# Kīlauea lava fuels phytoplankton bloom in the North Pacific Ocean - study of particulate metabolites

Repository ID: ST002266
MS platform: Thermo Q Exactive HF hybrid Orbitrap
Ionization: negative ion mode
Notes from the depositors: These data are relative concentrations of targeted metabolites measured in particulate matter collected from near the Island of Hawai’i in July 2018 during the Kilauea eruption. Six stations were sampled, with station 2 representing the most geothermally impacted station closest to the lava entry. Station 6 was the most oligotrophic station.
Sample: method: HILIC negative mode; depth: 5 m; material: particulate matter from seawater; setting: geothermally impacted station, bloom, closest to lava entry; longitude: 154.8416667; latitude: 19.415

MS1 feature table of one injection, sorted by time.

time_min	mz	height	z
10.92	588.6612	7.6e4	-
10.92	436.4881	7.5e4	-
10.92	299.9859	7.4e4	-
10.92	489.4917	7.4e4	-
10.92	256.9664	7.2e4	-
10.92	640.3327	7.1e4	-
10.92	622.0000	6.9e4	-
10.92	445.9881	6.9e4	-
10.92	316.7231	6.8e4	-
10.92	152.8558	6.6e4	-
10.92	368.6651	6.6e4	-
10.92	625.9942	6.6e4	-
10.92	551.3302	6.3e4	-
10.92	606.3293	6.3e4	-
10.92	842.0015	6.1e4	-
10.92	675.0036	6.0e4	-
10.92	677.6657	5.8e4	-
10.92	466.9842	5.8e4	-
10.92	332.4786	5.5e4	-
10.92	586.6628	5.0e4	-
10.92	408.9878	4.8e4	-
10.92	252.9737	4.4e4	-
10.92	542.4953	3.7e4	-
10.92	589.9935	3.5e4	-
10.92	799.3429	3.1e4	-
10.94	258.7643	3.8e5	-
10.94	695.9996	2.1e5	-
10.94	330.4817	2.0e5	-
10.94	838.6734	1.9e5	-
10.94	499.6565	1.9e5	-
10.94	356.9833	1.6e5	-
10.94	498.9912	1.5e5	-
10.94	409.9862	1.5e5	-
10.94	516.6587	1.4e5	-
10.94	552.6597	1.3e5	-
10.94	802.0046	1.1e5	-
10.94	802.6718	1.0e5	-
10.94	658.6666	9.6e4	-
10.94	496.3284	9.4e4	-
10.94	642.3313	9.3e4	-
10.94	835.0122	9.1e4	3
10.94	676.9999	8.9e4	-
10.94	327.4861	8.2e4	-
10.94	692.6716	8.1e4	-
10.94	623.3306	8.1e4	-
10.94	488.4930	8.0e4	-
10.94	383.4847	7.9e4	-
10.94	819.0082	7.8e4	-
10.94	569.9953	7.8e4	-
10.94	93.9220	7.6e4	-
10.94	435.4901	7.3e4	-
10.94	513.9961	7.1e4	-
10.94	438.4860	7.1e4	-
10.94	838.3399	6.8e4	-
10.94	659.3330	6.8e4	-
10.94	426.9882	6.7e4	-
10.94	428.9870	6.4e4	-
10.94	800.6742	6.1e4	-
10.94	782.3402	5.6e4	-
10.94	804.0032	5.6e4	-
10.94	366.6678	5.3e4	-
10.94	570.9945	5.0e4	-
10.94	178.9489	4.6e4	-
10.94	194.8092	3.9e4	-
10.94	434.4912	3.6e4	-
10.94	749.6692	3.4e4	-
10.95	118.0499	1.6e5	-
10.95	491.4891	9.7e4	-
10.95	785.6697	7.7e4	-
10.95	596.4975	7.5e4	-
10.95	480.6578	6.9e4	-
10.95	427.6541	6.0e4	-
10.95	597.4950	5.9e4	-
10.95	82.9530	5.2e4	-
10.95	594.5004	3.0e4	-
10.97	243.0988	1.8e5	-
10.97	234.9208	1.6e5	-
10.97	99.9247	1.6e5	-
10.99	130.8603	1.4e5	-
10.99	233.9243	1.2e5	-
10.99	131.2746	1.0e5	-
10.99	128.5154	9.0e4	-
10.99	364.8898	8.9e4	-
10.99	129.2686	8.2e4	-
10.99	179.8597	7.9e4	-
10.99	209.9339	6.1e4	-
10.99	132.8569	6.0e4	-
10.99	133.2807	4.4e4	-
11.00	195.8106	3.2e5	-
11.00	162.8383	3.0e5	-
11.00	180.8591	2.8e5	-
11.00	160.8413	2.8e5	-
11.00	168.9159	2.7e5	-
11.00	174.8604	2.5e5	-
11.00	170.9131	2.2e5	-
11.00	177.8594	2.2e5	-
11.00	138.9201	2.1e5	-
11.00	166.8347	2.0e5	-
11.00	178.8584	2.0e5	-
11.00	159.9048	1.6e5	-
